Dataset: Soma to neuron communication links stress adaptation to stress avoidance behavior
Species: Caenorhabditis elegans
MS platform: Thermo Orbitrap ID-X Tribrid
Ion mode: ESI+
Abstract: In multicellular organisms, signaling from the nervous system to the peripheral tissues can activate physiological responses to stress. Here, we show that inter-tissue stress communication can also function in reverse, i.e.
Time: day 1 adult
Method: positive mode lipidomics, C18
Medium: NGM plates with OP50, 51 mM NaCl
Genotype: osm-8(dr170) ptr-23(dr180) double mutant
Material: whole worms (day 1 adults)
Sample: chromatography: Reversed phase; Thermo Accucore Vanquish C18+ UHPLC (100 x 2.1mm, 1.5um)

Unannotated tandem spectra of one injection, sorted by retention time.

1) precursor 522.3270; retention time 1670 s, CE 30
97.065(92%),99.045(100%),190.099(96%),349.314(81%),483.320(85%)

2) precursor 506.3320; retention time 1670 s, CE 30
59.060(40%),88.112(100%),96.898(31%),99.044(50%),103.886(36%),115.076(32%),
123.080(40%),406.853(34%)

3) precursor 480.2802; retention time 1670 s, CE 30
83.049(77%),99.044(85%),112.057(70%),153.973(100%),153.989(78%),210.242(86%),
223.907(70%),411.055(76%)

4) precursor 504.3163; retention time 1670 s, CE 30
88.080(59%),88.112(100%),97.065(64%),123.080(54%)

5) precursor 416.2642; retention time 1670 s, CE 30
88.112(100%),106.961(46%),200.010(42%),331.050(47%)

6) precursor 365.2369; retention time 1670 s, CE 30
51.869(74%),52.372(76%),53.083(72%),59.061(100%)

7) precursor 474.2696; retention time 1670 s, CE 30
59.060(100%),88.112(90%),111.067(60%),123.080(64%),169.184(61%),260.075(61%),
388.910(66%),453.336(59%)

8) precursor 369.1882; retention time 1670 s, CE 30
61.559(67%),68.907(65%),144.704(82%),196.601(85%),315.484(100%)

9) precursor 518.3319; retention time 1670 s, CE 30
70.986(41%),88.112(100%),95.086(45%),123.081(79%),181.202(41%)

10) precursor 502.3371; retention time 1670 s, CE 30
70.377(57%),88.112(100%),120.019(57%),218.677(61%),376.625(59%),408.523(64%)

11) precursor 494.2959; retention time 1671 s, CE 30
66.365(98%),77.706(100%),78.076(93%),79.656(81%),221.620(83%),377.277(96%)

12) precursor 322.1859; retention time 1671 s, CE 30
55.178(88%),77.983(93%),92.438(89%),109.952(92%),176.158(93%),202.446(100%)

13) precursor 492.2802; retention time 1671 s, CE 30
59.060(58%),88.112(100%),97.064(51%),233.181(47%),282.993(41%),476.443(44%)

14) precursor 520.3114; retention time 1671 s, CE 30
88.112(100%),97.065(64%),99.044(76%),123.081(68%),197.774(50%),385.398(61%)

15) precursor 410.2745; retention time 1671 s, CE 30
51.371(42%),53.279(44%),64.458(43%),97.065(100%),101.059(69%),101.502(46%),
160.564(42%)

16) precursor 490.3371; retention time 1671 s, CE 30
59.060(54%),79.962(32%),88.112(100%),97.064(65%),99.044(48%),113.060(45%),
197.960(31%),279.763(36%),419.351(32%)

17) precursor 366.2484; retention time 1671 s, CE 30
65.669(57%),66.895(75%),113.386(70%),210.112(100%),210.563(68%),305.706(67%)

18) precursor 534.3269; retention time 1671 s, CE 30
59.060(100%),73.904(77%),99.044(94%),102.031(89%),206.961(96%)

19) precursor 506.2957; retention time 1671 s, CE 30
59.060(37%),88.112(100%),97.065(60%),99.044(56%),115.076(34%),351.227(38%)

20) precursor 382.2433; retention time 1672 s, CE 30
55.054(100%),86.897(86%),119.925(91%),123.080(85%)

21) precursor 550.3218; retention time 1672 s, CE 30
83.109(84%),112.888(100%),140.468(98%),186.960(84%)

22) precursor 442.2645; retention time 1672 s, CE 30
56.975(53%),59.941(56%),88.112(100%),250.762(49%)

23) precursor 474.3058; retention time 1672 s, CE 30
59.060(71%),72.408(43%),82.683(42%),88.112(100%),100.463(34%),139.458(37%),
360.706(37%)

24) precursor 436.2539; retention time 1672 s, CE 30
52.220(81%),65.327(85%),67.269(74%),68.642(82%),95.589(72%),97.065(100%),
165.417(77%),426.617(81%)

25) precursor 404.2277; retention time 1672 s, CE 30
68.092(43%),88.112(100%),113.059(37%),276.840(35%)

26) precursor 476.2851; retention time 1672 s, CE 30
59.060(69%),64.086(38%),88.112(100%),99.044(50%),115.075(57%),407.275(48%)

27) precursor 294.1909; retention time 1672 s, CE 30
64.172(100%),110.021(88%)

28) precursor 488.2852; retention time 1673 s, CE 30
88.112(100%),123.080(68%),442.763(48%),454.041(46%)

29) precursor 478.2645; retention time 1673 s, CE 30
63.026(56%),88.112(65%),97.065(81%),99.044(100%),121.876(58%),356.905(59%)

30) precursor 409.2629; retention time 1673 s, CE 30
53.042(97%),55.845(98%),65.470(100%),104.017(93%),187.917(100%),217.496(88%),
322.547(93%)

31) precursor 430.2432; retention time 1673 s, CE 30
88.112(100%),161.900(42%),171.132(43%),179.918(43%),281.117(42%)

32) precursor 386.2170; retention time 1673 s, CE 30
69.097(27%),88.112(100%),88.940(27%),109.064(27%)

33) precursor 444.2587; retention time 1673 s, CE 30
59.060(69%),88.113(88%),102.128(100%),123.081(80%),188.215(69%),270.276(87%)

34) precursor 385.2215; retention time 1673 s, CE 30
51.051(63%),88.112(100%),97.065(71%)

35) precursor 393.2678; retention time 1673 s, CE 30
51.446(65%),59.060(100%),66.101(73%),69.239(68%),73.336(71%),160.562(70%),
200.394(70%),250.648(72%),255.695(72%)

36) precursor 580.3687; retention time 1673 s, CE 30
109.436(100%),123.080(89%),131.557(89%),244.939(94%),283.921(89%)

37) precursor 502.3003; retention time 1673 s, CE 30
59.060(64%),61.069(58%),88.112(100%),119.152(56%),123.079(71%),292.260(59%),
296.931(63%),301.736(69%)

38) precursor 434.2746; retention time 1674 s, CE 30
59.060(48%),74.096(58%),88.112(100%),94.892(42%),303.038(46%),313.872(44%)

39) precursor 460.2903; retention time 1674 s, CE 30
59.060(48%),60.005(39%),74.097(56%),88.112(100%),102.129(40%),119.086(56%),
308.726(45%)

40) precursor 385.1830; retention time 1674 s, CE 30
88.112(98%),94.983(100%),123.060(74%)
